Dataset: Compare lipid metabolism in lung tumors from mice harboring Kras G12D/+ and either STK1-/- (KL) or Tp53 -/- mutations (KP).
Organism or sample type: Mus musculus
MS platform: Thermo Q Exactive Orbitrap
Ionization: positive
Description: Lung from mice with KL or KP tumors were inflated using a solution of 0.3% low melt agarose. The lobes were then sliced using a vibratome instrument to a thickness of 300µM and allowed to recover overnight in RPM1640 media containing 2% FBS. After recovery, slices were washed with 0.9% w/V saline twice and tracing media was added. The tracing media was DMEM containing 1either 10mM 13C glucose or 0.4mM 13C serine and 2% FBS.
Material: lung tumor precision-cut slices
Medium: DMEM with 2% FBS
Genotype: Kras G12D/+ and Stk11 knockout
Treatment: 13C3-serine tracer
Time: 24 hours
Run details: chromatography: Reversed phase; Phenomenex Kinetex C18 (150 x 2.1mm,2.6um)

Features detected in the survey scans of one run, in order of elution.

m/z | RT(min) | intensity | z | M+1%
666.579 | 13.10 | 4.0e6 | 1 | 37
912.838 | 13.10 | 3.6e6 | - | -
756.552 | 13.10 | 3.4e6 | - | -
798.602 | 13.10 | 2.4e6 | 1 | 48
839.691 | 13.10 | 2.2e6 | - | -
622.540 | 13.10 | 1.7e6 | 1 | 48
705.485 | 13.10 | 1.5e6 | 1 | 56
1193.825 | 13.10 | 1.4e6 | 1 | 56
910.822 | 13.10 | 1.3e6 | - | -
948.735 | 13.10 | 1.3e6 | 1 | 61
647.500 | 13.10 | 1.2e6 | - | -
739.527 | 13.10 | 1.2e6 | - | -
886.630 | 13.10 | 7.6e5 | 1 | 89
728.520 | 13.10 | 7.4e5 | - | -
832.583 | 13.10 | 6.8e5 | - | -
631.470 | 13.11 | 6.7e6 | 1 | 40
821.650 | 13.11 | 1.9e6 | - | -
693.545 | 13.11 | 8.7e5 | - | -
816.598 | 13.11 | 8.4e5 | - | -
699.553 | 13.11 | 7.0e5 | - | -
768.635 | 13.11 | 6.8e5 | - | -
1208.003 | 13.12 | 3.4e6 | 1 | 80
796.739 | 13.12 | 1.3e6 | 1 | 69
624.519 | 13.12 | 8.4e5 | - | -
942.739 | 13.12 | 7.1e5 | - | -
918.739 | 13.12 | 6.9e5 | - | -
700.527 | 13.12 | 6.8e5 | - | -
1280.351 | 13.13 | 1.5e6 | 1 | 53
652.562 | 13.13 | 1.1e6 | - | -
992.758 | 13.13 | 1.1e6 | - | -
1177.830 | 13.13 | 9.1e5 | - | -
706.575 | 13.13 | 7.5e5 | - | -
940.832 | 13.13 | 7.1e5 | - | -
704.578 | 13.13 | 6.4e5 | - | -
819.649 | 13.13 | 6.0e5 | - | -
963.887 | 13.13 | 5.8e5 | - | -
1122.774 | 13.13 | 4.3e6 | 1 | 69
764.676 | 13.13 | 2.7e6 | - | -
918.848 | 13.13 | 1.0e6 | - | -
954.848 | 13.14 | 3.4e6 | - | -
